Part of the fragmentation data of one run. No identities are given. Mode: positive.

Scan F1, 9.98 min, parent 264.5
MAJOR, > 30 % | 246.5
MODERATE, 5–30 % | 109.2; 123.2; 173.5; 219.4; 264.5; 264.5
MINOR, ≤ 5 % | 59.2; 66.1; 85.2; 105.2; 106.1; 109.2; 121.2; 145.2; 177.2; 195.0; 204.9; 208.1; 246.4; 247.4; 264.4

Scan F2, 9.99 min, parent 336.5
MAJOR, > 30 % | 101.2; 129.2; 259.4; 319.4
MODERATE, 5–30 % | 83.1; 95.2; 131.2; 147.2; 173.5; 205.3; 213.3; 223.4; 241.3; 260.4; 336.5; 336.6
MINOR, ≤ 5 % | 89.1; 166.9

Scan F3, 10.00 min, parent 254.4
MAJOR, > 30 % | 194.3; 198.3; 254.4
MODERATE, 5–30 % | 123.2; 124.2; 138.2; 166.3; 173.5; 208.4; 236.4; 254.4
MINOR, ≤ 5 % | 57.4; 67.7; 78.9; 91.1; 136.0; 146.8; 163.6; 207.0; 239.5; 254.4

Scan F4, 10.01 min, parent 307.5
MAJOR, > 30 % | 307.5; 307.5
MODERATE, 5–30 % | 81.2; 93.2; 95.2; 109.2; 121.2; 131.2; 133.2; 149.2; 165.3; 173.5; 271.4; 275.5; 289.5; 307.5
MINOR, ≤ 5 % | 66.1; 115.0; 124.0; 239.2; 246.3

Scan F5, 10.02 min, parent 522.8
MAJOR, > 30 % | 325.6
MODERATE, 5–30 % | 81.2; 95.2; 141.2; 173.5; 251.4; 326.6
MINOR, ≤ 5 % | 71.2; 109.2; 135.3; 153.3; 155.3; 252.5; 343.6

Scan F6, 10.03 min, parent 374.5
MAJOR, > 30 % | 287.4; 300.4; 342.5
MODERATE, 5–30 % | 107.1; 109.2; 146.8; 146.9; 173.5; 179.3; 223.9; 269.4; 288.3; 289.5; 293.5; 301.4; 314.5; 333.5; 339.6; 343.5; 374.5; 374.6; 374.7

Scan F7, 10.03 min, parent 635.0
MAJOR, > 30 % | 355.6; 599.9
MODERATE, 5–30 % | 81.2; 95.2; 109.2; 173.5; 173.5; 245.5; 263.5; 264.5; 281.5; 299.6; 337.6; 356.6; 581.9; 582.9; 600.9
MINOR, ≤ 5 % | 82.7; 132.4; 163.3; 231.1; 498.2

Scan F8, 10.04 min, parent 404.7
MAJOR, > 30 % | 122.2; 404.7
MODERATE, 5–30 % | 71.2; 108.2; 173.5; 404.7
MINOR, ≤ 5 % | 67.1; 81.2; 93.2; 94.2; 95.2; 109.2; 121.2; 123.2; 125.2; 140.9; 183.3; 198.1; 213.1; 229.4; 251.4; 253.1

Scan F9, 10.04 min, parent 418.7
MAJOR, > 30 % | 136.2; 418.7
MODERATE, 5–30 % | 418.7
MINOR, ≤ 5 % | 122.2; 137.2; 173.5; 201.3; 401.6

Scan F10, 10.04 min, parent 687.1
MAJOR, > 30 % | 327.6
MODERATE, 5–30 % | 127.2; 173.5; 271.5; 328.6; 345.6
MINOR, ≤ 5 % | 83.2; 109.2; 217.4; 235.4; 253.5

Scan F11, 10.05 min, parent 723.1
MAJOR, > 30 % | 235.4; 363.6
MODERATE, 5–30 % | 95.2; 173.5; 217.4; 236.4; 309.5; 327.6; 345.6; 364.6; 381.6
MINOR, ≤ 5 % | 85.1; 91.1; 97.1; 133.2; 151.3; 189.0; 218.4; 253.5; 271.5; 426.3

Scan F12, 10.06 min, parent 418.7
MAJOR, > 30 % | 136.2; 418.7
MODERATE, 5–30 % | 201.3; 418.7
MINOR, ≤ 5 % | 85.2; 111.2; 122.2; 129.2; 137.2; 149.2; 150.3; 401.6

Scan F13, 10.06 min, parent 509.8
MAJOR, > 30 % | 173.5; 237.5; 311.6; 329.6
MODERATE, 5–30 % | 83.2; 95.2; 102.1; 109.2; 121.2; 123.2; 135.3; 163.3; 219.4; 238.5; 255.5; 312.6; 330.6; 509.8
MINOR, ≤ 5 % | 97.1; 151.0; 222.8

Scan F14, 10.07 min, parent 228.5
MAJOR, > 30 % | 120.1; 228.5
MODERATE, 5–30 % | 60.1; 69.1; 95.2; 102.1; 109.2; 115.1; 119.1; 139.2; 142.1; 143.1; 146.1; 146.9; 164.1; 164.1; 173.5; 187.1
MINOR, ≤ 5 % | 67.1; 101.1; 126.1; 228.3

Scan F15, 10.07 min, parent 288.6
MAJOR, > 30 % | 288.6
MODERATE, 5–30 % | 57.1; 88.2; 106.2; 173.5; 228.4; 229.4
MINOR, ≤ 5 % | 70.1; 98.1; 110.0; 119.2; 171.3; 173.5; 200.3; 201.9; 248.0; 248.5; 270.5; 275.1; 288.4; 288.5

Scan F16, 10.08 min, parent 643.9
MAJOR, > 30 % | 173.5; 643.9
MODERATE, 5–30 % | 195.3; 230.5; 281.4; 287.7; 299.4; 367.5; 383.6; 385.5; 407.7; 453.6; 471.6; 539.7; 644.0
MINOR, ≤ 5 % | 79.1; 178.6; 619.2; 644.0

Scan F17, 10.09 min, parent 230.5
MAJOR, > 30 % | 58.1
MODERATE, 5–30 % | 57.1; 59.1; 62.1; 106.1; 150.1; 213.5
MINOR, ≤ 5 % | 54.3; 58.7; 58.9; 66.1; 68.4; 71.2; 88.5; 91.1; 92.7; 155.6; 155.8; 168.1; 173.5; 173.5; 230.7

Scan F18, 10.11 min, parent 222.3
MAJOR, > 30 % | 181.3
MODERATE, 5–30 % | 58.1; 91.1; 107.2; 112.1; 119.2; 135.2; 135.3; 163.2; 163.3; 178.3; 222.3
MINOR, ≤ 5 % | 95.2; 113.1; 118.2; 121.2; 145.2; 153.1; 158.1; 173.5; 181.2; 222.4

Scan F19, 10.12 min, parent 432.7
MAJOR, > 30 % | 124.2; 136.2; 137.2; 173.5
MODERATE, 5–30 % | 81.2; 93.1; 93.2; 95.2; 97.2; 107.2; 109.2; 125.2; 137.2; 152.2; 163.3; 169.8; 173.5; 205.0; 215.8; 266.5; 279.5

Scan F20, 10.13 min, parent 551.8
MAJOR, > 30 % | 155.3; 223.4; 551.8
MODERATE, 5–30 % | 81.2; 85.2; 109.1; 111.2; 113.2; 141.3; 156.3; 173.5; 173.5; 191.2; 224.4; 251.4; 252.5; 269.5; 325.6; 326.6; 551.9
MINOR, ≤ 5 % | 127.2; 518.8

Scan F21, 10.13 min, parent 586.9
MAJOR, > 30 % | 155.3; 325.6; 551.8
MODERATE, 5–30 % | 113.2; 141.3; 173.5; 223.4; 251.4; 326.6; 552.8
MINOR, ≤ 5 % | 81.2; 85.2; 109.0; 121.2; 142.3; 173.6; 222.2; 233.4; 269.5; 278.0; 343.6; 412.5

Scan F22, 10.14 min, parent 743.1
MAJOR, > 30 % | 243.4; 313.6; 481.8
MODERATE, 5–30 % | 95.2; 123.2; 173.5; 173.5; 187.3; 237.6; 239.5; 244.4; 280.3; 314.6; 421.8; 482.8; 493.6; 507.2
MINOR, ≤ 5 % | 89.1; 108.2; 114.4; 349.0; 539.9

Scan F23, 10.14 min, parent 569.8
MAJOR, > 30 % | 155.3; 173.5; 223.4; 325.6; 355.6; 551.8
MODERATE, 5–30 % | 81.2; 85.2; 95.2; 109.2; 121.2; 125.2; 141.3; 173.5; 251.4; 269.5; 326.6; 373.7; 552.8; 569.9
MINOR, ≤ 5 % | 76.0; 150.9

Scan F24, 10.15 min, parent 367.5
MAJOR, > 30 % | 251.3
MODERATE, 5–30 % | 173.5; 252.3; 291.4; 327.4; 367.6
MINOR, ≤ 5 % | 95.1; 117.2; 125.2; 153.2; 164.0; 233.3; 292.4; 304.2; 367.5; 367.6; 367.7

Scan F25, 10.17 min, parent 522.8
MAJOR, > 30 % | 325.6
MODERATE, 5–30 % | 113.2; 141.3; 155.3; 223.4; 251.4; 326.6; 343.6
MINOR, ≤ 5 % | 85.2; 109.2; 156.3; 173.5; 224.4; 252.5

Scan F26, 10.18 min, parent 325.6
MAJOR, > 30 % | 81.2; 85.2; 95.2; 113.2; 141.3; 155.3; 173.5; 223.4; 325.6; 325.6
MODERATE, 5–30 % | 121.2; 125.2; 170.9; 225.5; 251.4; 262.2; 275.5; 284.6

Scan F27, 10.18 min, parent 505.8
MAJOR, > 30 % | 155.3; 325.6
MODERATE, 5–30 % | 85.2; 109.2; 113.2; 125.2; 141.3; 173.5; 223.4; 233.4; 251.4; 326.6
MINOR, ≤ 5 % | 81.2; 91.9; 95.2; 135.3; 143.0; 207.0; 224.4; 505.7; 505.8; 505.9

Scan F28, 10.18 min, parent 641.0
MAJOR, > 30 % | 259.4; 443.7
MODERATE, 5–30 % | 97.2; 125.2; 146.9; 171.3; 173.5; 189.3; 203.3; 227.4; 260.4; 414.7; 444.7; 622.9
MINOR, ≤ 5 % | 95.2; 107.2; 135.8; 162.7; 364.5; 375.3; 429.7; 640.9

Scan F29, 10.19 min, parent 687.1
MAJOR, > 30 % | 327.6
MODERATE, 5–30 % | 95.2; 173.5; 328.6; 687.1
MINOR, ≤ 5 % | 85.1; 85.1; 87.7; 91.8; 127.2; 137.2; 180.3; 187.5; 189.3; 207.4; 219.2; 306.0; 345.6; 450.7

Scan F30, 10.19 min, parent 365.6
MAJOR, > 30 % | 365.6; 365.6
MODERATE, 5–30 % | 91.9; 93.2; 95.2; 101.2; 109.2; 121.2; 146.9; 173.3; 173.5; 191.3; 197.3; 207.3; 231.4; 232.1; 249.4; 288.9; 347.6; 349.4; 365.6; 365.7

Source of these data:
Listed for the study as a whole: Synechococcus, environmental samples
Instrument: Orbitrap ID-X
Preparation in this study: Solid-phase extraction (PPL) of marine DOM and algal extracts; LC-MS/MS on Orbitrap ID-X, positive mode, data-dependent MS2.
Sample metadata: extract: PPL solid-phase extraction; method: Orbitrap ID-X, positive mode, MS2; material: algal extract
Title: DOM Interlab-LCMS 2021 - lab13
Tags: DOM, Interlab study
